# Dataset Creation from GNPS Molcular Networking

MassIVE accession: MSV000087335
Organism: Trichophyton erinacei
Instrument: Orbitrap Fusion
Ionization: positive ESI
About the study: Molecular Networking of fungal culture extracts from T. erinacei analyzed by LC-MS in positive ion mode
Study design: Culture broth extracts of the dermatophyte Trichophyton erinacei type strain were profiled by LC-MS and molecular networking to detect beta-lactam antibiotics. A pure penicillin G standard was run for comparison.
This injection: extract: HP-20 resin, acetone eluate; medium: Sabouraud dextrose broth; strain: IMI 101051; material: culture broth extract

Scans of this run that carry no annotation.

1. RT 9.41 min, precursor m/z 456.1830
286.150 : 100
341.166 : 60
438.170 : 41
287.065 : 16
439.193 : 13
399.165 : 12
266.053 : 10
171.067 : 10
342.077 : 10
428.175 : 9
284.081 : 8
420.314 : 7
429.213 : 6
143.111 : 5
173.097 : 4

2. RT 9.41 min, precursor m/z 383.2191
286.126 : 100
287.106 : 15
173.075 : 14
171.031 : 7
211.176 : 5
268.097 : 5

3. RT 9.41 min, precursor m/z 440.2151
325.136 : 100
286.192 : 85
422.154 : 37
286.998 : 20
268.086 : 10
326.144 : 10
383.118 : 6
155.084 : 6
423.309 : 5
170.999 : 4
297.101 : 4

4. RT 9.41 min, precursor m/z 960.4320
942.415 : 100
845.354 : 75
383.165 : 53
924.343 : 51
943.326 : 50
675.203 : 48
941.524 : 42
790.228 : 40
925.412 : 37
927.564 : 27
933.141 : 24
707.333 : 20
915.421 : 19
440.167 : 19
827.756 : 18
721.775 : 17
906.808 : 17
894.182 : 17
650.383 : 16
777.294 : 16
578.287 : 16
521.326 : 15
751.692 : 14
408.236 : 13
812.472 : 13
950.897 : 13
862.524 : 13
912.642 : 13

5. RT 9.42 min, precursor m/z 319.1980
194.089 : 100
235.092 : 43
291.201 : 31
209.160 : 24
164.138 : 22
263.052 : 13
181.185 : 13
195.113 : 13
222.143 : 13
166.088 : 13
153.118 : 10
236.035 : 10
292.241 : 9
192.153 : 6
223.166 : 5
221.145 : 5
225.197 : 5
109.030 : 5
301.111 : 4

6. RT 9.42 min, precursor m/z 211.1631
183.153 : 100
86.046 : 62
70.071 : 39
155.120 : 19
194.102 : 17
184.130 : 12
138.173 : 9
98.110 : 5
166.044 : 5
154.198 : 5

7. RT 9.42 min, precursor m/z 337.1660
309.211 : 100
319.123 : 31
221.146 : 24
289.202 : 23
291.134 : 7
320.113 : 7
308.121 : 6
318.171 : 5
307.117 : 5
310.105 : 5
290.077 : 5
292.116 : 4

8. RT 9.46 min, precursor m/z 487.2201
341.152 : 100
313.211 : 50
242.068 : 35
398.205 : 28
370.258 : 16
342.084 : 12
469.296 : 8
380.217 : 7
317.071 : 5

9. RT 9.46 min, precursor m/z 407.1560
389.158 : 100
344.092 : 42
390.166 : 25
279.106 : 22
345.102 : 12
261.019 : 9

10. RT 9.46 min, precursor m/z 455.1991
407.176 : 100
437.157 : 65
438.115 : 24
408.155 : 22
436.236 : 14
426.214 : 8
389.162 : 7
427.205 : 6
419.125 : 5
388.282 : 5
418.123 : 4
310.192 : 4

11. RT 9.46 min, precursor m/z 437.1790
419.170 : 100
389.178 : 62
420.120 : 32
390.153 : 18
309.122 : 12
374.128 : 9
291.024 : 5
407.144 : 4

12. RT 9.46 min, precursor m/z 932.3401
495.245 : 100
552.261 : 63
721.304 : 37
762.360 : 35
496.144 : 23
763.287 : 15
722.246 : 13
819.413 : 11
450.166 : 9
382.167 : 9
553.169 : 8
438.166 : 8
820.433 : 7
914.422 : 6
676.531 : 6
664.339 : 5
551.351 : 5
685.276 : 5
703.183 : 5

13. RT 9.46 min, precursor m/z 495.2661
382.194 : 100
467.283 : 67
269.119 : 55
477.282 : 33
212.135 : 33
383.172 : 20
392.046 : 15
267.937 : 15
466.131 : 14
438.117 : 12
250.991 : 10
270.005 : 10
381.103 : 9
468.294 : 8
284.006 : 8
450.074 : 7
379.230 : 7
396.052 : 7
227.132 : 7
252.178 : 6
380.120 : 6
404.197 : 6
394.102 : 6
465.079 : 4
360.864 : 4
478.224 : 4
367.078 : 4

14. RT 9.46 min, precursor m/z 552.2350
382.189 : 100
212.122 : 61
534.107 : 30
495.267 : 21
383.132 : 18
438.073 : 12
266.072 : 9
516.619 : 9
269.089 : 9
284.093 : 8
535.102 : 8
248.098 : 6
538.017 : 4
537.068 : 4
518.339 : 4

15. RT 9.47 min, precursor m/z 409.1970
391.212 : 100
343.176 : 41
365.211 : 29
311.152 : 11
392.170 : 11
366.190 : 11
380.147 : 10
296.089 : 9
390.245 : 6
381.214 : 5
362.220 : 4
382.116 : 4

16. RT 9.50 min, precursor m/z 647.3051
536.226 : 100
439.168 : 78
493.194 : 67
630.246 : 47
629.380 : 42
576.146 : 34
602.313 : 30
550.187 : 27
537.292 : 22
494.240 : 22
392.228 : 22
618.248 : 19
440.158 : 18
379.211 : 18
293.095 : 17
209.083 : 16
534.206 : 15
590.210 : 15
533.165 : 15
505.171 : 14
491.247 : 13
380.076 : 12
577.289 : 12
603.237 : 12
558.200 : 11
322.272 : 10
578.190 : 10
631.174 : 10

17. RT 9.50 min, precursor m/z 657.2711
560.203 : 100
629.270 : 99
639.294 : 45
439.156 : 43
630.210 : 32
611.247 : 29
588.213 : 28
561.194 : 27
520.229 : 27
544.219 : 22
640.197 : 21
491.190 : 17
612.161 : 16
447.180 : 15
518.174 : 14
589.278 : 14
390.161 : 13
600.320 : 11
440.124 : 10
499.222 : 8
521.170 : 8
391.172 : 8
342.149 : 7
487.228 : 7
402.211 : 7
638.149 : 6
492.241 : 6
519.280 : 6

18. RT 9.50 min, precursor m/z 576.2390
558.197 : 100
479.185 : 41
548.205 : 31
559.170 : 31
531.146 : 14
549.189 : 12
480.015 : 11
228.188 : 9
461.114 : 6
321.114 : 6
530.227 : 6
463.053 : 5
532.100 : 5
406.200 : 5

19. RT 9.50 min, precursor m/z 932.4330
914.461 : 100
915.390 : 33
896.465 : 19
493.249 : 16
904.426 : 15
687.180 : 13
436.196 : 12
746.406 : 12
630.219 : 9
897.393 : 9
704.347 : 8
833.361 : 7
887.371 : 6
689.343 : 6
784.286 : 6
462.186 : 5
465.307 : 5
801.427 : 4
647.316 : 4
905.538 : 4
661.313 : 4
659.318 : 4

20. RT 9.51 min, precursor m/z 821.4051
746.378 : 100
568.265 : 75
511.297 : 44
747.351 : 35
536.251 : 30
479.246 : 20
569.321 : 20
512.257 : 14
728.371 : 13
493.305 : 11
537.163 : 9
803.388 : 8
718.342 : 6
719.329 : 5
508.278 : 5
729.472 : 5
518.306 : 5
437.076 : 5
667.334 : 4
408.296 : 4

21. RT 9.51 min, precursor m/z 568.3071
493.256 : 100
286.165 : 40
494.211 : 23
343.182 : 18
550.275 : 14
465.269 : 10
211.161 : 6
380.174 : 5
475.260 : 5
268.117 : 5
533.215 : 5
287.047 : 5

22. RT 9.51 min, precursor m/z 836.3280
399.162 : 100
666.288 : 58
456.184 : 50
721.257 : 28
667.250 : 19
400.127 : 18
286.124 : 13
551.283 : 12
723.323 : 11
722.212 : 10
457.161 : 9
739.335 : 9
703.289 : 7
341.196 : 7
438.200 : 7
353.206 : 5
818.283 : 5
381.112 : 5

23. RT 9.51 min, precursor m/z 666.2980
648.280 : 100
591.264 : 69
399.152 : 53
456.134 : 52
638.246 : 36
579.220 : 29
381.275 : 27
649.252 : 25
353.248 : 23
551.206 : 21
496.233 : 17
535.152 : 15
400.121 : 15
286.138 : 15
457.160 : 14
553.183 : 14
592.283 : 12
620.268 : 11
580.305 : 9
639.257 : 8
438.287 : 8
523.169 : 7
563.290 : 7
478.125 : 6
494.290 : 5
537.140 : 5
449.246 : 5
564.373 : 4

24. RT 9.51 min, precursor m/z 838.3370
667.269 : 100
400.139 : 91
399.170 : 62
722.355 : 53
457.158 : 39
456.210 : 37
551.230 : 21
668.283 : 19
666.274 : 17
819.448 : 14
439.167 : 14
552.249 : 13
286.177 : 13
704.297 : 12
724.407 : 11
609.258 : 10
287.089 : 10
401.218 : 8
580.156 : 8
524.306 : 7
741.456 : 7
341.088 : 7
649.402 : 6
740.235 : 6
382.102 : 6
438.177 : 6
723.362 : 6
809.489 : 5

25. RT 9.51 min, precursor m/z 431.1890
261.066 : 100
374.109 : 79
233.118 : 51
403.197 : 42
249.134 : 33
243.144 : 30
413.159 : 29
279.088 : 27
300.069 : 23
318.059 : 16
205.139 : 14
412.277 : 14
345.986 : 14
414.218 : 13
272.179 : 13
373.309 : 12
262.069 : 12
375.200 : 12
404.098 : 12
244.043 : 10
388.175 : 10
402.148 : 9
343.175 : 9
204.162 : 9
277.018 : 9
386.166 : 9
234.160 : 9
357.144 : 8

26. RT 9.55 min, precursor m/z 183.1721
138.078 : 100
155.124 : 70
127.122 : 18
139.126 : 9
70.009 : 6
156.083 : 6

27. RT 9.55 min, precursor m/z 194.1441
166.102 : 100
152.065 : 76
138.058 : 42
167.078 : 32
151.115 : 18
153.060 : 11
81.028 : 10
110.007 : 6
68.021 : 5
124.060 : 4
150.079 : 4

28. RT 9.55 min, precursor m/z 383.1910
286.130 : 100
287.101 : 15
173.132 : 14
268.162 : 7
211.075 : 6
171.078 : 6
116.106 : 5
142.073 : 4

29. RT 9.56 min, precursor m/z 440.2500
286.174 : 100
325.190 : 81
422.082 : 27
268.168 : 13
287.053 : 11
155.120 : 7
326.113 : 7
171.027 : 5
382.980 : 5
423.140 : 4

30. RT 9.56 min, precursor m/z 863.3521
845.347 : 100
846.366 : 13
819.443 : 10
827.405 : 10
835.301 : 9
732.315 : 5
596.115 : 5
653.306 : 4

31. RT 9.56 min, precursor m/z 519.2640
491.230 : 100
501.172 : 43
450.219 : 28
422.197 : 26
492.241 : 26
502.183 : 23
377.155 : 14
420.158 : 13
474.200 : 8
394.182 : 6
451.237 : 6
423.212 : 6
446.224 : 6
320.181 : 6
421.091 : 5
281.018 : 5
432.141 : 5
404.221 : 5
503.088 : 4
475.147 : 4

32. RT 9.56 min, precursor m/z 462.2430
434.230 : 100
365.141 : 79
435.200 : 62
337.115 : 42
444.261 : 29
366.095 : 19
308.145 : 19
279.069 : 13
320.032 : 12
445.082 : 9
280.134 : 8
209.155 : 7
309.042 : 7
338.054 : 6
392.118 : 6

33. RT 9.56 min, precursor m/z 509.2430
395.216 : 100
492.248 : 29
368.202 : 25
355.255 : 20
396.168 : 19
491.233 : 12
320.270 : 7
181.142 : 6
209.017 : 6
368.950 : 5
338.211 : 5
394.321 : 5
464.360 : 5
244.127 : 5
493.277 : 5
488.516 : 4
440.093 : 4
350.779 : 4

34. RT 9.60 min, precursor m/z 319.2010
194.111 : 100
235.087 : 63
291.177 : 38
209.153 : 26
164.065 : 18
181.195 : 17
263.079 : 16
166.090 : 14
195.137 : 13
222.093 : 11
153.113 : 11
192.080 : 10
236.066 : 10
292.091 : 6
225.099 : 6
167.064 : 5
109.008 : 4

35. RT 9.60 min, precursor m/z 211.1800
183.120 : 100
69.956 : 59
86.059 : 59
155.116 : 18
194.117 : 14
138.181 : 13
184.142 : 9
166.129 : 8
127.093 : 6

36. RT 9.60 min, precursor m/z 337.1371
309.170 : 100
319.122 : 44
221.125 : 41
289.126 : 33
310.031 : 5

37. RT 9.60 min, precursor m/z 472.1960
454.207 : 100
444.211 : 99
445.198 : 26
455.191 : 22
375.150 : 14
387.184 : 14
268.133 : 11
427.127 : 11
325.177 : 7
290.150 : 6
428.261 : 4

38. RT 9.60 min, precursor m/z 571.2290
553.200 : 100
543.279 : 96
554.319 : 53
250.130 : 47
472.280 : 30
544.263 : 29
526.174 : 22
474.232 : 21
527.218 : 18
285.172 : 17
552.142 : 17
415.098 : 15
222.146 : 12
417.134 : 11
542.314 : 10
498.304 : 10
325.168 : 8
534.143 : 7
486.142 : 7
475.237 : 6
473.217 : 6
424.086 : 5
525.221 : 5
259.134 : 5
504.193 : 5
499.231 : 5
528.139 : 5
536.314 : 4

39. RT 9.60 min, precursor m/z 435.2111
318.105 : 100
265.149 : 79
171.120 : 21
417.211 : 20
319.133 : 18
389.195 : 16
266.199 : 13
322.155 : 8
336.103 : 7
290.018 : 6
390.207 : 5

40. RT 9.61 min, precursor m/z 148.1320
94.131 : 100
133.106 : 78
120.058 : 70
131.156 : 66
119.101 : 27
107.071 : 21
132.019 : 13
121.026 : 12
106.064 : 11
134.179 : 8
67.036 : 7
105.012 : 7
129.094 : 7
82.079 : 5
95.056 : 5
91.049 : 4

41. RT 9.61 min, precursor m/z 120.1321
93.068 : 100
103.002 : 98
94.060 : 23
105.055 : 22
78.968 : 13
79.982 : 9

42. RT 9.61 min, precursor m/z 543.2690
525.269 : 100
526.240 : 51
499.203 : 45
305.097 : 30
524.259 : 27
507.312 : 25
287.110 : 20
217.070 : 19
411.305 : 18
261.076 : 17
349.142 : 15
265.134 : 14
455.317 : 12
393.144 : 11
243.097 : 10
177.075 : 10
534.288 : 9
383.242 : 9
434.307 : 8
515.125 : 8
261.715 : 8
412.115 : 8
384.214 : 8
498.186 : 7
514.220 : 7
352.107 : 7
516.088 : 7
438.428 : 7

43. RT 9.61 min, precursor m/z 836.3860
399.175 : 100
666.314 : 51
456.139 : 33
721.404 : 19
400.269 : 18
551.184 : 14
438.210 : 13
286.143 : 12
667.293 : 8
722.256 : 8
457.227 : 7
703.266 : 7
341.095 : 7
818.242 : 6
381.185 : 5
724.302 : 5
800.340 : 4

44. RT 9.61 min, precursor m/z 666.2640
648.231 : 100
638.237 : 41
591.226 : 31
381.212 : 23
649.229 : 17
535.185 : 16
399.140 : 14
353.222 : 13
478.213 : 13
579.151 : 12
496.177 : 12
639.245 : 12
620.414 : 11
456.172 : 11
592.187 : 9
563.354 : 8
569.242 : 7
553.296 : 7
295.139 : 6
551.358 : 5
494.074 : 5
621.252 : 5
525.049 : 4
382.154 : 4
457.223 : 4

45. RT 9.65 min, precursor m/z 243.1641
146.092 : 100
174.100 : 54
158.025 : 10
147.063 : 10
175.168 : 6
226.125 : 5
215.118 : 4

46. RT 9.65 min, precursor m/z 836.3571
399.156 : 100
666.280 : 55
456.163 : 49
721.289 : 36
400.116 : 23
551.216 : 17
286.158 : 14
722.345 : 12
667.271 : 12
723.288 : 11
438.217 : 11
818.428 : 9
457.119 : 9
381.268 : 9
703.179 : 8
341.115 : 8
739.260 : 7
704.350 : 6
552.048 : 5
353.202 : 5
740.311 : 5

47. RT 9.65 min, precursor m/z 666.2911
648.296 : 100
591.275 : 55
456.155 : 49
399.175 : 46
381.149 : 28
579.245 : 24
551.212 : 20
496.227 : 17
457.242 : 17
639.273 : 15
638.161 : 15
478.273 : 14
400.123 : 14
620.381 : 13
580.303 : 13
649.135 : 13
353.276 : 12
438.399 : 10
341.144 : 9
592.294 : 9
553.083 : 7
382.088 : 6
466.217 : 5
450.107 : 5
285.929 : 5
494.533 : 5
569.236 : 5
524.303 : 5

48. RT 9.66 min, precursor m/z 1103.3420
836.441 : 100
1085.484 : 70
1067.381 : 62
893.342 : 35
1040.352 : 35
456.096 : 32
639.229 : 29
1084.336 : 29
705.283 : 23
988.586 : 23
818.323 : 22
837.297 : 22
879.322 : 22
992.301 : 21
1058.726 : 21
1086.546 : 20
1076.313 : 19
1037.459 : 17
1013.258 : 16
1050.557 : 15
858.284 : 14
766.261 : 13
847.721 : 13
1068.445 : 13
501.295 : 12
744.237 : 12
915.986 : 12
840.159 : 12

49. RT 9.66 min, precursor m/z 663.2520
645.205 : 100
635.315 : 57
644.272 : 47
634.233 : 36
653.784 : 28
636.287 : 25
549.205 : 23
550.187 : 21
561.044 : 19
646.286 : 18
560.059 : 17
551.127 : 16
598.215 : 15
619.288 : 14
610.359 : 14
617.214 : 13
609.270 : 12
396.261 : 12
599.926 : 11
535.124 : 11
632.062 : 11
596.270 : 10
536.181 : 10
382.220 : 10
586.268 : 9
233.116 : 9
584.181 : 9
620.899 : 9

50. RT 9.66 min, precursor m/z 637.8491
609.393 : 100
559.974 : 79
398.256 : 52
623.848 : 37
406.209 : 21
588.151 : 20
525.081 : 16
595.176 : 13
545.211 : 12
605.127 : 11
579.241 : 10
629.138 : 10
524.212 : 9
463.234 : 9
627.742 : 8
610.149 : 8
619.267 : 8
560.622 : 7
244.121 : 7
241.198 : 7
371.277 : 6
437.323 : 6
214.069 : 6
540.205 : 5
429.122 : 5
273.332 : 5
301.187 : 4
557.935 : 4

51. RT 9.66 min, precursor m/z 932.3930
495.216 : 100
552.248 : 62
762.365 : 58
496.192 : 29
721.267 : 28
763.348 : 18
722.314 : 17
382.199 : 16
553.189 : 15
914.439 : 9
551.146 : 9
819.244 : 9
534.269 : 6
438.209 : 6
664.236 : 5
381.247 : 5
704.399 : 4
